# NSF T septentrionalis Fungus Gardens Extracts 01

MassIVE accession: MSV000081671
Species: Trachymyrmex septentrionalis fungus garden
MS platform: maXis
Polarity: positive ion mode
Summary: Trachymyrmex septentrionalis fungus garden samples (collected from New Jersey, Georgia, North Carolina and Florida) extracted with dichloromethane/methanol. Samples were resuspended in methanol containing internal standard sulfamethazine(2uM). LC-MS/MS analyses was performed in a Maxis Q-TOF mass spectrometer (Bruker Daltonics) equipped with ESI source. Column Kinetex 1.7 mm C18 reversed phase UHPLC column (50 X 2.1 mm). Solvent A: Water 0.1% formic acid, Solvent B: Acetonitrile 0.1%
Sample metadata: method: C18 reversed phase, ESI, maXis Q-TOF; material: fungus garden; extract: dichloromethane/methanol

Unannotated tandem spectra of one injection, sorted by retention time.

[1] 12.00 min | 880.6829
|m/z|Relative intensity|
|-----|-----|
|880.678|100|
|878.701|7|
|878.159|7|
|877.695|12|
|877.624|5|
|862.510|5|
|831.528|6|
|822.745|5|
|813.645|15|
|799.678|7|
|793.160|6|
|739.921|5|
|736.542|6|
|680.420|5|
|639.267|7|
|585.408|6|
|516.250|5|
|501.413|5|
|459.324|9|
|447.174|6|
|428.248|6|
|275.236|5|

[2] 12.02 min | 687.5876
|m/z|Relative intensity|
|-----|-----|
|687.591|100|
|685.684|19|
|685.615|22|
|685.539|38|
|685.440|30|
|669.579|23|
|667.560|18|
|666.567|19|
|657.494|18|
|630.505|26|
|621.535|39|
|620.562|17|
|600.492|26|
|599.506|48|
|575.541|20|
|559.469|18|
|542.468|16|
|365.375|21|
|364.358|18|
|359.026|20|
|295.144|18|
|264.262|17|

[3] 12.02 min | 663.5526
|m/z|Relative intensity|
|-----|-----|
|663.550|25|
|661.573|20|
|661.510|15|
|660.976|10|
|660.576|22|
|633.533|22|
|632.531|55|
|631.520|100|
|621.505|11|
|613.785|12|
|603.540|12|
|593.632|11|
|561.444|15|
|495.268|14|
|407.359|10|
|382.260|15|
|291.233|11|
|262.228|10|
|245.088|15|
|242.130|13|
|227.215|11|
|191.104|10|

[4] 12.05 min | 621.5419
|m/z|Relative intensity|
|-----|-----|
|621.546|100|
|619.601|6|
|619.565|10|
|619.525|18|
|619.375|6|
|618.590|6|
|618.502|9|
|589.523|5|
|583.468|7|
|573.365|6|
|551.548|5|
|521.390|5|
|519.252|5|
|508.515|5|
|442.366|5|
|409.068|5|
|404.431|5|
|342.213|5|
|324.365|5|
|310.316|8|
|309.331|7|
|277.219|5|

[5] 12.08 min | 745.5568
|m/z|Relative intensity|
|-----|-----|
|745.558|100|
|743.595|4|
|741.635|1|
|685.574|2|
|635.454|4|
|634.436|3|
|633.433|16|
|574.482|2|
|573.496|2|
|552.509|5|
|551.505|8|
|522.495|3|
|521.490|4|
|521.313|2|
|467.303|1|
|423.367|1|
|405.342|1|
|288.165|2|
|261.242|2|
|241.069|4|
|223.067|2|
|195.003|35|

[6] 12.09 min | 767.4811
|m/z|Relative intensity|
|-----|-----|
|767.486|100|
|765.651|7|
|765.572|6|
|765.481|6|
|764.927|6|
|764.584|9|
|764.452|6|
|720.449|8|
|708.593|16|
|622.486|8|
|601.533|5|
|600.499|6|
|583.562|5|
|581.450|5|
|577.527|8|
|483.376|5|
|399.035|5|
|239.051|8|
|198.974|15|
|194.999|5|
|184.072|6|
|173.101|6|

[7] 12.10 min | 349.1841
|m/z|Relative intensity|
|-----|-----|
|349.182|100|
|347.369|8|
|347.172|9|
|346.361|5|
|346.269|4|
|333.161|3|
|307.155|5|
|264.166|5|

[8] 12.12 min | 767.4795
|m/z|Relative intensity|
|-----|-----|
|767.481|100|
|765.597|3|
|765.559|5|
|764.177|4|
|762.438|3|
|749.465|3|
|742.514|4|
|708.631|4|
|511.237|5|
|497.222|3|
|476.263|3|
|430.746|3|
|387.265|4|
|361.828|4|
|313.290|4|
|279.262|3|
|216.990|6|
|198.976|31|
|195.012|6|
|193.124|5|
|184.107|3|
|184.074|15|

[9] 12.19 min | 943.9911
|m/z|Relative intensity|
|-----|-----|
|943.987|100|
|850.403|12|
|839.264|14|
|810.752|15|
|810.214|12|
|791.029|13|
|741.788|12|
|741.747|13|
|738.426|12|
|697.818|14|
|684.659|19|
|683.639|24|
|682.632|78|
|665.633|14|
|641.337|19|
|632.574|13|
|620.669|15|
|616.170|14|
|364.940|12|
|215.060|15|
|214.139|16|
|187.115|18|

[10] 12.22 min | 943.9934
|m/z|Relative intensity|
|-----|-----|
|943.989|100|
|935.519|9|
|822.455|9|
|755.921|10|
|696.600|10|
|682.641|20|
|681.670|12|
|667.402|14|
|636.557|8|
|605.100|11|
|593.991|10|
|583.354|10|
|565.145|9|
|474.196|9|
|443.096|10|
|433.085|12|
|382.944|9|
|345.169|9|
|329.028|9|
|288.200|10|
|282.276|8|
|232.930|10|

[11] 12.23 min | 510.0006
|m/z|Relative intensity|
|-----|-----|
|507.493|49|
|490.209|36|
|482.996|33|
|454.937|34|
|451.486|83|
|448.147|39|
|444.000|38|
|430.013|41|
|426.996|32|
|424.477|68|
|422.057|33|
|421.949|30|
|404.481|44|
|397.965|36|
|396.992|39|
|395.487|100|
|386.474|76|
|377.971|31|
|372.062|36|
|321.920|31|
|214.917|62|
|209.042|34|

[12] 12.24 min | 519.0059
|m/z|Relative intensity|
|-----|-----|
|498.504|34|
|492.182|32|
|480.488|26|
|480.258|32|
|453.944|35|
|451.487|64|
|442.482|100|
|440.487|22|
|433.496|26|
|432.477|29|
|427.010|22|
|424.468|87|
|408.837|34|
|395.482|23|
|390.040|29|
|387.313|25|
|361.226|24|
|338.304|28|
|336.883|30|
|277.813|33|
|253.014|22|
|202.111|25|

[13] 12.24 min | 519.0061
|m/z|Relative intensity|
|-----|-----|
|507.491|18|
|498.489|25|
|471.969|15|
|471.297|15|
|453.967|17|
|453.479|18|
|451.482|17|
|442.990|21|
|442.488|35|
|433.481|36|
|424.992|27|
|424.477|55|
|404.783|14|
|404.484|17|
|401.349|20|
|395.982|21|
|395.487|100|
|362.706|14|
|351.846|15|
|339.979|25|
|312.971|15|
|232.930|15|

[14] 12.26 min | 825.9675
|m/z|Relative intensity|
|-----|-----|
|825.971|100|
|822.013|10|
|761.997|7|
|752.013|12|
|690.007|7|
|674.633|7|
|658.649|15|
|657.646|9|
|650.151|8|
|608.476|8|
|596.638|7|
|587.523|9|
|575.492|7|
|565.013|7|
|560.445|6|
|528.668|9|
|527.877|7|
|436.747|13|
|425.278|8|
|356.961|9|
|339.108|8|
|214.918|12|

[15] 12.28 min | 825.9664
|m/z|Relative intensity|
|-----|-----|
|825.967|100|
|822.003|21|
|799.984|8|
|771.564|7|
|755.829|8|
|711.251|6|
|710.960|7|
|706.363|6|
|704.807|6|
|682.096|7|
|644.088|10|
|605.686|10|
|602.059|9|
|596.306|7|
|590.060|6|
|528.773|8|
|489.014|7|
|483.705|8|
|465.650|11|
|316.106|7|
|306.967|8|
|199.146|8|

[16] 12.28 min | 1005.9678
|m/z|Relative intensity|
|-----|-----|
|1005.961|100|
|944.978|14|
|943.980|56|
|922.004|26|
|868.503|11|
|860.889|9|
|843.682|10|
|830.081|15|
|760.799|12|
|733.732|15|
|699.418|9|
|651.828|8|
|627.811|10|
|557.444|13|
|505.143|8|
|473.139|8|
|452.288|9|
|417.143|8|
|345.105|8|
|308.922|10|
|281.899|9|
|218.017|10|

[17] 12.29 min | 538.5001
|m/z|Relative intensity|
|-----|-----|
|498.482|100|
|489.491|79|
|483.128|84|
|470.476|80|
|452.019|68|
|451.493|71|
|442.477|70|
|438.869|72|
|424.477|82|
|416.216|79|
|414.472|99|
|395.488|84|
|394.047|70|
|389.782|70|
|386.478|73|
|368.969|97|
|356.202|71|
|313.278|79|
|302.820|76|
|296.797|84|
|292.027|92|
|289.925|76|

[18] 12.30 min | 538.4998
|m/z|Relative intensity|
|-----|-----|
|536.155|44|
|529.705|45|
|498.493|58|
|488.405|40|
|480.474|49|
|458.403|43|
|451.491|86|
|450.262|44|
|440.666|54|
|437.950|49|
|425.245|41|
|424.472|100|
|422.733|57|
|421.485|44|
|420.282|37|
|417.656|63|
|410.222|34|
|392.452|39|
|350.833|34|
|242.854|37|
|214.913|55|
|206.927|37|

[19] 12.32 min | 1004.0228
|m/z|Relative intensity|
|-----|-----|
|1001.986|12|
|1000.970|7|
|945.007|25|
|943.986|100|
|936.488|7|
|922.006|26|
|899.545|9|
|872.578|8|
|861.483|8|
|847.036|8|
|829.304|7|
|800.817|9|
|782.573|7|
|782.213|11|
|777.690|15|
|606.606|9|
|525.943|9|
|503.456|10|
|502.297|10|
|498.848|7|
|363.782|9|
|250.944|10|

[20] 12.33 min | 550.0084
|m/z|Relative intensity|
|-----|-----|
|545.959|100|
|485.704|60|
|479.478|62|
|469.734|57|
|453.952|98|
|448.982|60|
|442.985|57|
|432.514|61|
|431.474|71|
|423.462|54|
|398.994|80|
|398.470|55|
|384.475|66|
|376.453|53|
|330.962|54|
|299.959|52|
|259.127|61|
|256.930|59|
|248.996|52|
|239.974|64|
|214.916|95|
|166.948|80|

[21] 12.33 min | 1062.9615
|m/z|Relative intensity|
|-----|-----|
|1040.984|16|
|1040.919|25|
|1039.946|100|
|1037.932|14|
|1027.495|15|
|1022.952|30|
|1021.934|68|
|1005.962|17|
|995.954|37|
|978.937|19|
|978.882|12|
|977.984|16|
|977.934|26|
|883.986|19|
|882.000|9|
|861.948|10|
|848.423|12|
|810.973|10|
|771.150|11|
|687.646|11|
|653.616|10|
|317.864|11|

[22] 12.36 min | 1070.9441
|m/z|Relative intensity|
|-----|-----|
|1068.975|14|
|1066.596|9|
|1049.924|20|
|1048.945|16|
|1047.929|55|
|1031.913|19|
|1030.927|12|
|1029.982|19|
|1029.918|50|
|1023.964|9|
|1014.908|12|
|1013.914|24|
|1012.889|24|
|1011.910|100|
|1009.935|10|
|1005.954|13|
|923.032|12|
|922.003|35|
|902.700|12|
|865.912|11|
|865.573|14|
|840.623|10|

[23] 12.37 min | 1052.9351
|m/z|Relative intensity|
|-----|-----|
|1049.954|36|
|1048.952|27|
|1047.934|43|
|1037.928|20|
|1031.905|42|
|1030.255|18|
|1029.925|100|
|1028.945|22|
|1027.980|16|
|1013.934|25|
|1013.904|20|
|1012.907|20|
|1011.907|74|
|1009.923|17|
|1005.953|28|
|992.987|18|
|923.025|26|
|922.022|30|
|910.551|21|
|729.553|16|
|568.052|16|
|527.086|17|

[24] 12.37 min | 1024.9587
|m/z|Relative intensity|
|-----|-----|
|1024.953|33|
|1021.982|16|
|1021.918|24|
|1013.949|30|
|1011.942|51|
|1010.961|16|
|1006.951|19|
|1005.978|39|
|1004.928|19|
|1003.950|55|
|1002.942|62|
|1001.938|100|
|983.929|72|
|977.931|15|
|943.980|19|
|922.003|28|
|882.001|13|
|791.634|14|
|703.611|17|
|525.267|14|
|409.090|13|
|308.757|14|

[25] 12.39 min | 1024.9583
|m/z|Relative intensity|
|-----|-----|
|1024.969|10|
|1013.935|11|
|1012.950|8|
|1011.910|13|
|1005.964|24|
|1004.990|7|
|1003.937|34|
|1002.950|16|
|1001.946|100|
|985.933|16|
|984.927|10|
|983.931|23|
|983.861|8|
|921.998|11|
|882.016|8|
|866.800|9|
|734.136|8|
|530.683|7|
|352.904|8|
|316.793|8|
|249.037|10|
|230.905|10|

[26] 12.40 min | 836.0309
|m/z|Relative intensity|
|-----|-----|
|836.038|86|
|813.497|11|
|808.992|45|
|807.997|100|
|773.647|15|
|740.233|18|
|704.326|11|
|681.781|12|
|672.215|10|
|667.042|14|
|659.668|19|
|635.383|12|
|625.473|12|
|625.061|17|
|576.534|21|
|543.961|9|
|531.833|12|
|524.962|13|
|494.849|28|
|420.054|16|
|409.945|9|
|320.089|12|

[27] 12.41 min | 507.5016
|m/z|Relative intensity|
|-----|-----|
|453.938|36|
|451.484|23|
|444.143|20|
|442.488|28|
|433.484|32|
|429.101|19|
|428.254|19|
|424.474|34|
|422.722|19|
|420.444|25|
|404.497|23|
|395.985|27|
|395.481|63|
|386.473|100|
|370.849|20|
|368.002|33|
|350.974|17|
|343.935|17|
|340.001|24|
|329.768|18|
|250.941|18|
|245.938|17|

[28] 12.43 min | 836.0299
|m/z|Relative intensity|
|-----|-----|
|836.038|51|
|810.005|12|
|809.007|10|
|807.999|100|
|745.955|8|
|719.610|7|
|718.104|8|
|691.554|8|
|655.604|12|
|645.786|8|
|637.587|8|
|634.591|9|
|633.638|9|
|607.576|8|
|582.098|11|
|451.956|9|
|432.951|9|
|357.064|8|
|356.256|11|
|336.806|12|
|296.827|11|
|267.027|13|

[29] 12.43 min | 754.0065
|m/z|Relative intensity|
|-----|-----|
|713.964|30|
|712.958|13|
|711.960|100|
|708.015|8|
|681.365|5|
|646.596|7|
|618.813|11|
|617.707|7|
|612.708|7|
|603.112|10|
|597.903|9|
|597.771|8|
|596.776|7|
|579.936|10|
|567.830|6|
|551.664|13|
|514.690|5|
|473.664|5|
|359.210|6|
|359.018|10|
|194.092|7|
|189.030|5|

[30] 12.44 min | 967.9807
|m/z|Relative intensity|
|-----|-----|
|951.016|16|
|950.971|7|
|949.971|23|
|924.016|12|
|922.999|23|
|922.018|100|
|921.680|9|
|903.730|8|
|877.812|8|
|853.514|7|
|822.029|9|
|816.589|9|
|808.148|7|
|789.981|8|
|717.045|7|
|588.693|7|
|520.019|8|
|519.494|9|
|514.998|8|
|285.033|7|
|199.153|8|
|195.996|11|

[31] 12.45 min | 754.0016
|m/z|Relative intensity|
|-----|-----|
|714.038|7|
|713.960|27|
|712.964|20|
|711.956|100|
|656.180|6|
|630.398|7|
|625.101|7|
|580.940|8|
|579.923|5|
|556.969|6|
|551.941|10|
|520.998|6|
|508.874|6|
|504.704|8|
|472.676|6|
|415.049|6|
|409.739|7|
|405.067|9|
|395.765|8|
|386.411|11|
|336.786|7|
|323.853|6|

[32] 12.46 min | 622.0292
|m/z|Relative intensity|
|-----|-----|
|622.030|100|
|591.696|9|
|550.733|11|
|541.002|10|
|540.002|10|
|487.138|12|
|482.950|10|
|475.988|16|
|455.987|13|
|451.986|10|
|450.739|10|
|430.669|16|
|427.323|14|
|415.964|12|
|411.972|12|
|411.832|9|
|392.484|12|
|290.929|11|
|239.089|10|
|234.057|11|
|227.926|17|
|203.859|11|

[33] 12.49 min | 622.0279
|m/z|Relative intensity|
|-----|-----|
|622.030|100|
|560.016|6|
|548.921|6|
|545.757|9|
|544.161|9|
|540.033|15|
|492.005|7|
|486.678|7|
|476.772|11|
|476.303|15|
|455.980|7|
|452.729|9|
|436.866|9|
|431.813|6|
|430.843|7|
|418.976|7|
|414.025|6|
|379.413|12|
|361.893|8|
|337.098|9|
|302.883|12|
|249.041|6|

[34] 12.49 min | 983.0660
|m/z|Relative intensity|
|-----|-----|
|980.816|4|
|980.006|8|
|950.968|8|
|944.996|9|
|943.990|10|
|937.385|4|
|927.595|4|
|923.014|17|
|922.017|100|
|898.360|4|
|812.936|6|
|779.901|5|
|771.927|4|
|754.891|5|
|745.868|6|
|704.678|5|
|704.594|6|
|647.755|7|
|626.841|4|
|599.740|5|
|492.789|8|
|424.477|19|

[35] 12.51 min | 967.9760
|m/z|Relative intensity|
|-----|-----|
|939.011|9|
|923.025|31|
|922.012|100|
|907.526|9|
|903.018|17|
|863.931|14|
|826.194|10|
|805.140|12|
|790.995|20|
|789.987|14|
|788.869|11|
|788.478|13|
|764.854|18|
|756.686|10|
|731.598|10|
|712.778|10|
|695.772|11|
|677.963|16|
|476.859|14|
|451.497|11|
|435.374|14|
|271.113|20|

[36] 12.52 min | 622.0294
|m/z|Relative intensity|
|-----|-----|
|622.029|100|
|606.815|8|
|565.964|10|
|541.018|8|
|540.836|10|
|540.002|9|
|537.820|11|
|522.783|7|
|500.729|9|
|498.496|11|
|464.769|7|
|455.951|8|
|431.782|11|
|418.945|9|
|405.847|8|
|402.984|9|
|352.954|9|
|352.850|7|
|346.917|8|
|289.942|8|
|226.894|10|
|223.026|11|

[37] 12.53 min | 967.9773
|m/z|Relative intensity|
|-----|-----|
|949.987|15|
|940.963|13|
|923.021|39|
|922.005|100|
|907.993|9|
|882.617|10|
|874.479|13|
|869.600|8|
|832.650|12|
|831.519|14|
|806.733|8|
|796.576|7|
|780.660|9|
|773.307|8|
|769.615|10|
|754.599|8|
|655.753|10|
|655.170|11|
|589.197|12|
|469.838|13|
|459.379|13|
|417.082|12|

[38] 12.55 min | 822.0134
|m/z|Relative intensity|
|-----|-----|
|822.020|100|
|789.985|15|
|738.503|9|
|719.114|9|
|693.937|8|
|666.983|18|
|653.795|9|
|638.815|9|
|618.645|11|
|605.939|10|
|604.848|14|
|581.943|8|
|571.244|13|
|560.740|10|
|505.747|6|
|484.770|10|
|469.925|10|
|435.787|20|
|420.386|7|
|396.005|8|
|382.774|8|
|211.145|13|

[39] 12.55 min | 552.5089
|m/z|Relative intensity|
|-----|-----|
|545.956|52|
|513.233|47|
|509.202|43|
|462.989|71|
|459.951|50|
|454.981|81|
|448.401|66|
|432.837|41|
|431.501|57|
|428.948|44|
|424.493|55|
|411.867|68|
|410.822|53|
|375.132|57|
|369.395|71|
|368.453|65|
|365.796|43|
|361.932|100|
|361.019|44|
|354.708|84|
|308.925|41|
|249.182|49|

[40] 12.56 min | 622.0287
|m/z|Relative intensity|
|-----|-----|
|622.028|100|
|605.242|9|
|580.907|10|
|547.663|7|
|541.007|8|
|540.015|16|
|513.900|11|
|493.141|10|
|477.984|12|
|466.349|15|
|459.960|15|
|455.999|13|
|455.712|8|
|450.967|11|
|407.031|9|
|351.964|8|
|331.955|11|
|280.883|9|
|274.891|15|
|250.034|12|
|242.930|8|
|188.919|9|

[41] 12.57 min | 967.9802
|m/z|Relative intensity|
|-----|-----|
|949.973|10|
|949.005|9|
|926.963|6|
|923.006|18|
|922.545|6|
|922.014|100|
|921.725|7|
|875.396|8|
|842.474|6|
|822.778|8|
|780.476|7|
|695.839|6|
|618.858|7|
|582.494|9|
|528.526|8|
|528.011|15|
|519.495|7|
|511.021|7|
|510.478|7|
|450.130|6|
|412.397|6|
|224.971|10|

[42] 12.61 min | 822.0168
|m/z|Relative intensity|
|-----|-----|
|822.013|100|
|762.591|11|
|733.625|8|
|690.716|13|
|689.978|6|
|689.949|8|
|678.929|5|
|634.689|7|
|617.564|7|
|587.868|10|
|582.733|5|
|577.996|5|
|576.985|11|
|572.949|6|
|556.553|4|
|529.600|13|
|486.793|11|
|414.849|7|
|301.863|8|
|267.050|11|

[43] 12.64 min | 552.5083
|m/z|Relative intensity|
|-----|-----|
|548.962|52|
|507.885|72|
|504.058|52|
|501.104|48|
|498.996|100|
|449.915|96|
|448.806|57|
|431.513|67|
|404.839|47|
|387.007|58|
|386.969|75|
|377.960|52|
|377.466|95|
|375.451|62|
|370.924|55|
|355.003|63|
|342.918|46|
|306.058|70|
|288.973|61|
|250.915|84|
|238.951|62|
|197.128|77|

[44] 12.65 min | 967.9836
|m/z|Relative intensity|
|-----|-----|
|948.970|22|
|940.953|11|
|925.893|10|
|923.019|37|
|922.009|100|
|902.025|14|
|896.545|18|
|878.956|10|
|873.922|12|
|871.880|12|
|870.288|10|
|825.280|13|
|790.302|10|
|774.954|12|
|761.665|11|
|726.684|13|
|667.661|13|
|519.499|17|
|447.343|13|
|394.911|14|
|358.873|12|
|322.901|11|

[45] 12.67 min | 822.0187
|m/z|Relative intensity|
|-----|-----|
|822.018|100|
|746.721|7|
|735.682|6|
|731.141|10|
|722.751|9|
|689.976|10|
|642.784|17|
|629.644|13|
|618.821|18|
|618.147|6|
|614.839|18|
|597.096|9|
|562.781|21|
|537.932|16|
|536.962|12|
|308.911|12|

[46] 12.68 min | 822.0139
|m/z|Relative intensity|
|-----|-----|
|822.017|100|
|706.919|7|
|629.771|5|
|623.867|6|
|622.259|9|
|618.247|12|
|611.749|6|
|602.886|6|
|601.203|4|
|601.057|10|
|571.915|12|
|370.883|7|
|287.959|4|

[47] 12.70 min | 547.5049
|m/z|Relative intensity|
|-----|-----|
|544.947|45|
|530.167|44|
|529.177|77|
|527.175|61|
|523.884|57|
|508.857|50|
|489.745|48|
|475.780|58|
|474.733|40|
|460.104|62|
|419.034|50|
|415.989|47|
|414.937|79|
|391.229|60|
|380.947|49|
|375.196|45|
|332.035|55|
|329.922|55|
|312.967|100|
|287.076|47|
|271.881|73|
|228.188|31|

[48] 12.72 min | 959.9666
|m/z|Relative intensity|
|-----|-----|
|957.988|100|
|956.824|8|
|955.144|11|
|902.035|13|
|859.755|9|
|829.474|7|
|798.863|10|
|791.025|7|
|789.977|19|
|784.794|12|
|654.640|8|
|612.750|11|
|612.676|10|
|559.945|10|
|529.045|7|
|499.070|14|
|481.997|14|
|471.880|12|
|469.399|12|
|442.955|13|
|432.426|16|
|367.330|15|

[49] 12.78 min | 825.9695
|m/z|Relative intensity|
|-----|-----|
|825.969|100|
|823.041|4|
|822.046|4|
|821.994|7|
|743.776|3|
|694.002|3|
|693.942|2|
|666.549|3|
|652.971|4|
|635.215|4|
|619.768|2|
|606.743|4|
|601.596|2|
|599.566|3|
|591.151|3|
|586.824|3|
|575.377|5|
|570.878|3|
|540.797|4|
|528.932|5|
|522.664|4|
|509.975|2|

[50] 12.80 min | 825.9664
|m/z|Relative intensity|
|-----|-----|
|825.968|100|
|823.011|2|
|822.020|5|
|676.737|4|
|676.093|5|
|673.717|3|
|622.856|3|
|614.809|2|
|591.773|3|
|582.950|2|
|581.940|3|
|532.831|3|
|461.126|4|
|460.105|3|
|342.177|3|
|316.928|4|

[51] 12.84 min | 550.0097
|m/z|Relative intensity|
|-----|-----|
|545.940|45|
|531.494|94|
|512.788|60|
|453.944|96|
|442.478|88|
|434.836|74|
|414.490|78|
|404.684|85|
|401.078|83|
|396.012|50|
|395.979|90|
|393.865|76|
|387.933|67|
|373.900|75|
|371.178|59|
|353.042|100|
|328.827|77|
|324.230|52|
|281.101|57|
|247.129|59|
|243.982|68|
|208.880|82|

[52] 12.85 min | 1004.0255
|m/z|Relative intensity|
|-----|-----|
|945.998|12|
|945.942|4|
|944.995|17|
|943.995|100|
|936.187|3|
|933.010|3|
|924.699|4|
|923.038|5|
|922.003|6|
|917.954|2|
|902.000|3|
|893.857|3|
|885.969|3|
|877.474|3|
|874.118|4|
|812.728|2|
|736.798|3|
|724.718|4|
|705.775|3|
|580.754|5|
|480.300|4|
|427.918|3|

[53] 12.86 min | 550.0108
|m/z|Relative intensity|
|-----|-----|
|507.858|82|
|507.487|59|
|471.102|74|
|452.975|62|
|451.493|45|
|445.028|59|
|442.979|94|
|436.833|34|
|398.034|38|
|375.938|41|
|371.190|69|
|366.448|84|
|365.043|34|
|362.948|100|
|337.102|48|
|326.684|59|
|304.966|49|

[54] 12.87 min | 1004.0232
|m/z|Relative intensity|
|-----|-----|
|990.963|5|
|959.971|6|
|945.985|6|
|944.992|41|
|943.997|100|
|923.000|6|
|922.007|16|
|898.912|7|
|874.636|6|
|836.077|5|
|816.565|6|
|781.752|7|
|732.610|5|
|604.838|6|
|592.680|6|
|557.811|8|
|557.012|6|
|548.022|8|
|517.879|5|
|485.727|6|
|476.904|6|
|415.958|6|

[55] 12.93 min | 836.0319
|m/z|Relative intensity|
|-----|-----|
|836.034|85|
|811.001|8|
|809.010|11|
|807.998|100|
|772.939|11|
|753.150|11|
|684.971|10|
|684.550|6|
|675.995|10|
|674.698|8|
|663.076|6|
|611.436|14|
|550.910|15|
|530.912|11|
|530.691|9|
|513.776|7|
|507.916|10|
|497.868|12|
|469.327|10|
|436.880|8|
|430.887|10|
|231.086|8|

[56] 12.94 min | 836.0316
|m/z|Relative intensity|
|-----|-----|
|836.024|91|
|809.001|17|
|808.055|17|
|807.996|100|
|759.611|6|
|707.355|5|
|675.993|12|
|655.980|8|
|638.462|7|
|636.719|7|
|631.937|5|
|625.834|6|
|608.971|11|
|576.893|7|
|567.969|8|
|565.089|5|
|559.625|3|
|535.060|6|
|510.903|14|
|494.953|9|
|345.990|12|

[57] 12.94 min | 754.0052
|m/z|Relative intensity|
|-----|-----|
|714.957|30|
|713.964|47|
|713.142|7|
|712.966|24|
|711.960|100|
|708.118|7|
|665.682|10|
|654.796|13|
|647.040|9|
|604.993|13|
|597.944|5|
|577.852|8|
|545.049|11|
|534.786|14|
|528.966|15|
|513.895|13|
|512.833|19|
|489.938|8|
|374.831|8|
|361.917|10|
|344.889|16|
|288.942|13|

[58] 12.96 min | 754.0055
|m/z|Relative intensity|
|-----|-----|
|746.809|6|
|714.945|26|
|713.954|50|
|712.956|13|
|711.959|100|
|707.994|11|
|655.998|16|
|636.716|8|
|606.720|8|
|598.943|8|
|597.963|16|
|597.630|9|
|581.931|14|
|534.476|9|
|532.387|6|
|526.469|18|
|501.914|12|
|491.922|7|
|489.805|10|
|487.922|6|
|464.843|14|
|457.872|10|

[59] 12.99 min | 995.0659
|m/z|Relative intensity|
|-----|-----|
|943.992|6|
|924.022|9|
|923.012|17|
|922.012|100|
|891.611|8|
|875.336|10|
|874.542|9|
|860.826|6|
|841.385|11|
|824.629|13|
|790.005|11|
|729.537|10|
|720.832|8|
|657.693|11|
|653.638|5|
|556.805|8|
|491.144|10|
|325.120|13|

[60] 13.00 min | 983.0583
|m/z|Relative intensity|
|-----|-----|
|957.999|9|
|944.992|10|
|944.030|8|
|943.969|6|
|924.058|9|
|923.047|16|
|923.000|20|
|922.208|10|
|922.021|100|
|921.914|8|
|828.576|7|
|782.642|6|
|756.940|7|
|725.027|7|
|695.046|8|
|642.808|7|
|610.987|5|
|576.794|6|
|560.759|6|
|468.050|6|
|247.895|10|
|227.129|7|
